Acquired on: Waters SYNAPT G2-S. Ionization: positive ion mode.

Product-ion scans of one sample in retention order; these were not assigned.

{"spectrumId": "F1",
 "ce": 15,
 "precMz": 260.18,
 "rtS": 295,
 "m_z": [84.07, 85.02, 144.09, 201.11, 260.18],
 "I": [7, 100, 16, 16, 38]}

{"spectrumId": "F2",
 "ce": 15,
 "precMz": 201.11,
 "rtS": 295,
 "m_z": [78.39, 95.81, 112.10, 150.40, 181.28],
 "I": [78, 22, 100, 31, 94]}

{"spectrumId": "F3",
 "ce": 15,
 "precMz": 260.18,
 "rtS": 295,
 "m_z": [84.07, 85.02, 129.07, 144.10, 201.10, 260.18],
 "I": [7, 100, 5, 25, 7, 31]}

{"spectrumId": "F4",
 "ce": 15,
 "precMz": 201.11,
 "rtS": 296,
 "m_z": [105.06, 112.10, 173.13],
 "I": [68, 100, 50]}

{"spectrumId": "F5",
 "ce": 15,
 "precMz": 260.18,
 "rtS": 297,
 "m_z": [85.02, 144.10, 201.11, 260.18],
 "I": [100, 30, 12, 29]}

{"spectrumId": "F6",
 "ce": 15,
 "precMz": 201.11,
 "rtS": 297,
 "m_z": [102.08, 112.10, 133.05, 139.34, 160.09, 162.04, 182.18, 187.05, 197.18],
 "I": [11, 100, 14, 15, 15, 13, 12, 9, 26]}

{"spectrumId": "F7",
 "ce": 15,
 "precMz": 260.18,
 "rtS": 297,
 "m_z": [85.02, 86.02, 144.09, 201.11, 260.18],
 "I": [100, 4, 16, 9, 34]}

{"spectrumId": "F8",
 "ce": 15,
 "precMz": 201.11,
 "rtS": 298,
 "m_z": [85.37, 102.08, 106.06, 138.09, 163.09],
 "I": [65, 83, 73, 100, 87]}

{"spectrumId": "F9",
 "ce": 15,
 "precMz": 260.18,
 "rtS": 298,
 "m_z": [84.07, 85.02, 86.02, 144.09, 201.11, 260.18],
 "I": [6, 100, 8, 17, 7, 32]}

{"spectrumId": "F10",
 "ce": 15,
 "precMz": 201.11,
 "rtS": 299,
 "m_z": [68.36, 84.07, 112.10, 116.92, 136.06, 148.08, 174.09],
 "I": [45, 73, 100, 30, 31, 49, 35]}

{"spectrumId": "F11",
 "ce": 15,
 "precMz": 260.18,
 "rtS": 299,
 "m_z": [85.02, 144.10, 201.11, 260.18],
 "I": [100, 19, 5, 47]}

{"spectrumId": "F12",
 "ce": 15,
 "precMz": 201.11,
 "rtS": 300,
 "m_z": [84.07, 85.02, 87.17, 112.11, 129.13, 129.13],
 "I": [59, 25, 29, 100, 49, 64]}

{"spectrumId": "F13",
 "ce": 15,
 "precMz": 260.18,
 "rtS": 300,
 "m_z": [84.07, 85.02, 86.02, 144.09, 201.11, 260.18],
 "I": [8, 100, 7, 20, 8, 43]}

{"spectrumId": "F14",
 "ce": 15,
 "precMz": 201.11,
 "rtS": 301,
 "m_z": [54.24, 74.70, 84.07, 84.08, 86.20, 112.11, 114.02, 187.08],
 "I": [37, 100, 89, 14, 45, 53, 31, 55]}

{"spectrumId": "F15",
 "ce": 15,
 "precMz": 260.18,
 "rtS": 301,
 "m_z": [84.07, 85.02, 86.03, 144.09, 201.11, 260.18],
 "I": [4, 100, 6, 13, 6, 39]}

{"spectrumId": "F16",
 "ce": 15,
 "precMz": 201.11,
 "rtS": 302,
 "m_z": [84.07, 84.07, 84.86, 85.08, 86.02, 112.10, 137.03],
 "I": [16, 75, 32, 30, 85, 87, 100]}

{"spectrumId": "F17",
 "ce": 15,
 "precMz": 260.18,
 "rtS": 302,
 "m_z": [85.02, 86.02, 144.10, 201.11, 260.18],
 "I": [100, 4, 21, 10, 48]}

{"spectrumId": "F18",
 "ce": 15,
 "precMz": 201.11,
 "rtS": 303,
 "m_z": [68.22, 84.07, 173.07, 183.29],
 "I": [66, 75, 75, 100]}

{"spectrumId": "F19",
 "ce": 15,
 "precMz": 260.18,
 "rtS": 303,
 "m_z": [84.07, 85.02, 86.03, 144.09, 201.11, 260.18],
 "I": [5, 100, 6, 23, 9, 40]}

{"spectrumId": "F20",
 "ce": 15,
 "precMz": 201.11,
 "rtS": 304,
 "m_z": [61.60, 86.02, 102.08, 112.59, 129.13, 137.05, 141.06, 162.01, 173.11, 185.95],
 "I": [34, 23, 31, 28, 74, 29, 29, 26, 31, 100]}

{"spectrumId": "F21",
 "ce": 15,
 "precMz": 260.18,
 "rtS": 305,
 "m_z": [84.07, 85.02, 86.02, 144.10, 201.11, 260.18],
 "I": [6, 100, 6, 23, 8, 43]}

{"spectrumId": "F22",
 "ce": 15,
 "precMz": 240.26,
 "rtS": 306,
 "m_z": [98.97, 112.10, 127.95, 161.09, 172.07, 183.96, 184.03, 191.00, 198.04, 210.01, 240.26, 240.34],
 "I": [4, 3, 7, 4, 5, 4, 8, 5, 4, 6, 100, 10]}

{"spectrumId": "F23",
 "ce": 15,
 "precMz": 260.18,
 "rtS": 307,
 "m_z": [60.07, 77.03, 84.07, 85.02, 85.11, 85.18, 85.19, 107.06, 117.08, 131.05, 144.10, 158.09, 162.11, 162.26, 164.08, 201.10, 206.08, 219.08, 247.00, 260.18, 260.48],
 "I": [8, 8, 9, 100, 7, 7, 11, 10, 8, 18, 23, 7, 11, 7, 11, 8, 11, 15, 7, 97, 5]}

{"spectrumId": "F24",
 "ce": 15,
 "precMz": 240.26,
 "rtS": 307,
 "m_z": [84.08, 96.17, 133.05, 142.14, 162.58, 182.12, 197.09, 226.07, 227.12, 240.26, 240.65],
 "I": [5, 1, 5, 3, 2, 3, 3, 2, 3, 100, 2]}

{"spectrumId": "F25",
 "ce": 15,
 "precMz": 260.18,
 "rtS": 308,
 "m_z": [76.03, 84.07, 85.02, 86.02, 99.07, 112.10, 120.91, 134.24, 144.09, 157.07, 163.12, 204.13, 260.18],
 "I": [10, 7, 100, 9, 6, 5, 9, 7, 20, 6, 4, 5, 38]}

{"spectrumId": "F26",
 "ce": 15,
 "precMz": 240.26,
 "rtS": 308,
 "m_z": [85.17, 100.11, 121.18, 147.10, 153.75, 169.07, 200.13, 213.13, 225.00, 240.26],
 "I": [5, 3, 3, 2, 3, 11, 4, 3, 7, 100]}

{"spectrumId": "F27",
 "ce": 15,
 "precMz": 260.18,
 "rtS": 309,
 "m_z": [81.06, 85.02, 89.05, 98.97, 109.07, 118.95, 144.10, 170.09, 201.11, 230.06, 245.13, 256.14, 260.18],
 "I": [8, 100, 6, 6, 7, 6, 6, 6, 4, 7, 5, 6, 17]}

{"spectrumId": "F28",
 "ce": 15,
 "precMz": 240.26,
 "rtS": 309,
 "m_z": [97.98, 115.04, 153.06, 186.04, 186.10, 192.97, 193.98, 200.23, 214.03, 240.22, 240.26, 240.45],
 "I": [2, 2, 3, 1, 3, 2, 1, 3, 2, 2, 100, 2]}

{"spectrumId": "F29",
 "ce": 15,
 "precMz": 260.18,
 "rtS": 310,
 "m_z": [85.02, 85.06, 85.42, 99.07, 118.06, 144.09, 144.10, 144.43, 145.10, 190.06, 190.12, 260.18, 260.19],
 "I": [100, 14, 9, 14, 12, 82, 31, 12, 12, 13, 22, 11, 33]}

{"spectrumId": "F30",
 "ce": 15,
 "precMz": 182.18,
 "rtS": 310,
 "m_z": [70.06, 83.08, 98.97, 100.10, 101.11, 114.71, 135.09, 137.10, 137.96, 163.09, 182.18],
 "I": [7, 26, 15, 28, 25, 7, 9, 30, 11, 13, 100]}

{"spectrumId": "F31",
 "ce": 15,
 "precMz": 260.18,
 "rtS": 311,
 "m_z": [84.07, 85.02, 86.22, 123.11, 144.10, 176.11, 201.11, 220.08, 222.12, 250.75, 260.18],
 "I": [57, 100, 17, 59, 21, 61, 20, 18, 22, 14, 72]}

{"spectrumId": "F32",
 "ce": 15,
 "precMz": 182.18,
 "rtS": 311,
 "m_z": [84.08, 98.97, 100.10, 137.10, 182.18, 182.19],
 "I": [12, 25, 23, 25, 60, 100]}

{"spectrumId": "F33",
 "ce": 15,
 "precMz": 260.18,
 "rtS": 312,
 "m_z": [57.92, 84.07, 85.02, 110.09, 115.08, 129.06, 135.27, 144.10, 183.09, 185.96, 189.06, 220.08, 230.32, 230.87, 231.09, 260.18, 260.26],
 "I": [9, 10, 37, 7, 11, 14, 15, 9, 8, 21, 26, 7, 11, 12, 10, 100, 11]}

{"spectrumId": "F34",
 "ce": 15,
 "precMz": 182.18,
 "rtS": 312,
 "m_z": [83.08, 141.04, 142.04, 156.04, 182.18, 182.18, 182.19],
 "I": [52, 87, 100, 48, 75, 93, 100]}

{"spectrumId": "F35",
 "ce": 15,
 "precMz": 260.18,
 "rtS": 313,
 "m_z": [80.79, 85.02, 144.09, 234.04, 260.19],
 "I": [22, 100, 56, 30, 19]}

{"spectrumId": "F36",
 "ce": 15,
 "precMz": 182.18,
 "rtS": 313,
 "m_z": [84.08, 89.34, 93.06, 98.97, 100.10, 100.33, 135.35, 137.10, 152.73, 182.18, 182.18],
 "I": [16, 12, 11, 17, 26, 9, 11, 18, 7, 20, 100]}

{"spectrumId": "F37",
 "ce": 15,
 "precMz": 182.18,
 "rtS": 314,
 "m_z": [58.56, 79.05, 83.08, 99.34, 102.96, 117.33, 167.06, 182.18],
 "I": [5, 10, 17, 8, 12, 12, 10, 100]}

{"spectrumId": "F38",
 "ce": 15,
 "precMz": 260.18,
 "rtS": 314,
 "m_z": [53.24, 85.02, 112.11, 138.11, 144.09, 159.11, 201.11, 226.05, 260.17, 260.18],
 "I": [10, 100, 27, 18, 19, 21, 15, 18, 23, 22]}

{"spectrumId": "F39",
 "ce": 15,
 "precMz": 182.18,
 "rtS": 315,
 "m_z": [65.62, 83.08, 98.96, 100.11, 101.11, 128.38, 154.06, 155.00, 182.18],
 "I": [25, 42, 36, 33, 41, 23, 23, 26, 100]}

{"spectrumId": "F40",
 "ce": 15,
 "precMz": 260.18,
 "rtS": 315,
 "m_z": [85.02, 85.08, 109.85, 119.39, 121.10, 144.10, 159.98, 164.24, 214.11, 247.05, 260.16, 260.18, 260.25],
 "I": [100, 36, 58, 27, 27, 85, 33, 36, 38, 49, 35, 91, 36]}

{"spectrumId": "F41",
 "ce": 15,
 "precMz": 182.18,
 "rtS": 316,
 "m_z": [84.19, 96.04, 100.10, 102.96, 137.10, 164.53, 167.05, 182.18],
 "I": [7, 7, 24, 7, 15, 6, 6, 100]}

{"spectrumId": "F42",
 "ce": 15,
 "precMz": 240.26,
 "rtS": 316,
 "m_z": [71.61, 99.08, 114.56, 118.99, 126.12, 169.17, 176.09, 180.17, 196.97, 199.04, 201.06, 229.53, 240.23, 240.26],
 "I": [3, 4, 3, 2, 2, 3, 3, 7, 3, 4, 3, 5, 3, 100]}

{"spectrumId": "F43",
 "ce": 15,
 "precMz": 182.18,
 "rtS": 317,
 "m_z": [98.97, 112.25, 120.06, 137.10, 182.19],
 "I": [23, 17, 29, 19, 100]}

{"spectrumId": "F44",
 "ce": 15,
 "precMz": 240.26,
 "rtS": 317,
 "m_z": [99.09, 115.08, 159.30, 172.09, 195.95, 213.07, 215.02, 226.10, 230.63, 240.22, 240.26, 240.36, 240.48],
 "I": [2, 1, 2, 3, 2, 1, 3, 1, 2, 1, 100, 1, 1]}

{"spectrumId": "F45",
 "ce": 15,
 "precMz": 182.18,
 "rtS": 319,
 "m_z": [100.10, 114.04, 137.03, 137.10, 182.18, 182.19],
 "I": [33, 62, 24, 44, 50, 100]}

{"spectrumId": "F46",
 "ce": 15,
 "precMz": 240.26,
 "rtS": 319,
 "m_z": [86.07, 133.52, 158.63, 172.05, 201.13, 223.14, 240.23, 240.26],
 "I": [4, 4, 4, 7, 4, 2, 6, 100]}

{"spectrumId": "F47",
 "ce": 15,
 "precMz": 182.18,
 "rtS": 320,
 "m_z": [83.08, 129.06, 132.12, 137.10, 153.06, 164.06, 182.18],
 "I": [20, 26, 17, 36, 98, 25, 100]}

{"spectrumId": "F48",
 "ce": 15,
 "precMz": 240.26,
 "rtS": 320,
 "m_z": [98.97, 99.08, 99.92, 100.09, 148.08, 150.05, 157.09, 191.00, 221.16, 223.66, 226.12, 227.00, 240.26, 240.46, 240.47],
 "I": [6, 4, 4, 5, 2, 4, 3, 2, 4, 2, 4, 4, 100, 4, 8]}

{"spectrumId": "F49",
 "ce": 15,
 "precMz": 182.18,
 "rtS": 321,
 "m_z": [58.97, 83.08, 98.95, 98.97, 100.10, 110.06, 137.10, 170.09, 171.10, 174.22, 182.19],
 "I": [13, 12, 9, 16, 39, 24, 24, 10, 20, 25, 100]}

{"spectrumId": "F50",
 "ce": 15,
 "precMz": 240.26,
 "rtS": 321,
 "m_z": [58.06, 69.06, 84.07, 121.10, 147.53, 158.07, 158.09, 159.00, 174.07, 187.11, 189.31, 192.97, 210.77, 219.80, 220.85, 240.06, 240.26, 240.47],
 "I": [1, 4, 5, 2, 1, 1, 1, 5, 4, 3, 3, 2, 3, 1, 2, 2, 100, 2]}

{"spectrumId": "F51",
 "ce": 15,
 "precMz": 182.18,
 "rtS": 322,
 "m_z": [65.09, 83.08, 151.05, 165.09, 182.18, 182.22],
 "I": [11, 31, 13, 13, 100, 10]}

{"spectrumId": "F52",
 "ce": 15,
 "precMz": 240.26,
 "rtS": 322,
 "m_z": [59.16, 84.07, 121.00, 142.08, 142.27, 156.96, 158.97, 182.15, 183.07, 197.03, 240.23, 240.26],
 "I": [2, 12, 5, 2, 5, 2, 2, 2, 6, 6, 9, 100]}

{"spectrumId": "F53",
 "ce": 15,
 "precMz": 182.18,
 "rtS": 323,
 "m_z": [50.67, 50.68, 76.27, 100.10, 100.11, 121.99, 167.72, 172.89, 182.18],
 "I": [52, 34, 34, 10, 66, 16, 14, 65, 100]}

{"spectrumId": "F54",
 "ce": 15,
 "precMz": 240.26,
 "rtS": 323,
 "m_z": [72.07, 135.02, 157.97, 165.92, 182.15, 183.06, 207.45, 221.16, 222.16, 225.40, 240.23, 240.26],
 "I": [10, 5, 4, 6, 3, 2, 2, 4, 3, 3, 6, 100]}

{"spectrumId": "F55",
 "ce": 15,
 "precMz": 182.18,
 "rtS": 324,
 "m_z": [98.96, 98.97, 100.10, 101.96, 102.96, 127.05, 133.07, 137.06, 182.18],
 "I": [6, 12, 18, 8, 11, 22, 7, 10, 100]}

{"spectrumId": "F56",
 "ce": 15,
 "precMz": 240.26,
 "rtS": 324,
 "m_z": [98.09, 100.10, 111.04, 141.96, 153.13, 163.39, 196.20, 199.01, 225.08, 240.26],
 "I": [6, 9, 3, 2, 3, 3, 4, 3, 3, 100]}

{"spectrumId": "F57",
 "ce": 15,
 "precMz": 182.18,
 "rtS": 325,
 "m_z": [67.30, 83.08, 121.56, 141.92, 142.95, 182.18, 182.19],
 "I": [12, 31, 9, 10, 62, 100, 24]}

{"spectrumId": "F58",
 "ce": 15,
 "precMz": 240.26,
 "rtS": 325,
 "m_z": [72.07, 84.07, 84.15, 99.56, 109.09, 111.38, 168.78, 177.13, 180.98, 181.16, 184.03, 190.99, 197.03, 226.04, 240.23, 240.26, 240.30],
 "I": [2, 3, 2, 2, 2, 2, 2, 4, 1, 1, 5, 4, 2, 3, 4, 100, 3]}

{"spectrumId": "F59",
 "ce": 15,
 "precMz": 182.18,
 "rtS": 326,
 "m_z": [83.08, 96.06, 98.97, 100.10, 127.09, 137.10, 182.18, 182.18],
 "I": [6, 8, 10, 13, 15, 6, 13, 100]}

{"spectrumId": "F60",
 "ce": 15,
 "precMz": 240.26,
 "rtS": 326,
 "m_z": [70.06, 84.07, 97.59, 98.09, 123.09, 129.13, 140.96, 192.07, 221.16, 240.26, 240.38, 240.39],
 "I": [2, 4, 2, 2, 2, 4, 3, 8, 4, 100, 3, 3]}

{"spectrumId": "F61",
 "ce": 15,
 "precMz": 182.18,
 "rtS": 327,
 "m_z": [76.29, 83.08, 95.16, 110.97, 134.88, 182.19, 182.28],
 "I": [37, 100, 37, 39, 61, 80, 54]}

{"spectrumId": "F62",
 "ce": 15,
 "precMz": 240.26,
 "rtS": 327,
 "m_z": [99.08, 142.07, 181.22, 201.09, 217.12, 221.16, 225.03, 240.26],
 "I": [4, 1, 4, 1, 1, 2, 1, 100]}

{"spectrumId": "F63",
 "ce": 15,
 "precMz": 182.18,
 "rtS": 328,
 "m_z": [83.08, 95.05, 129.06, 137.11, 160.73, 176.48, 182.18, 182.19, 182.28],
 "I": [80, 19, 16, 24, 42, 32, 100, 24, 23]}
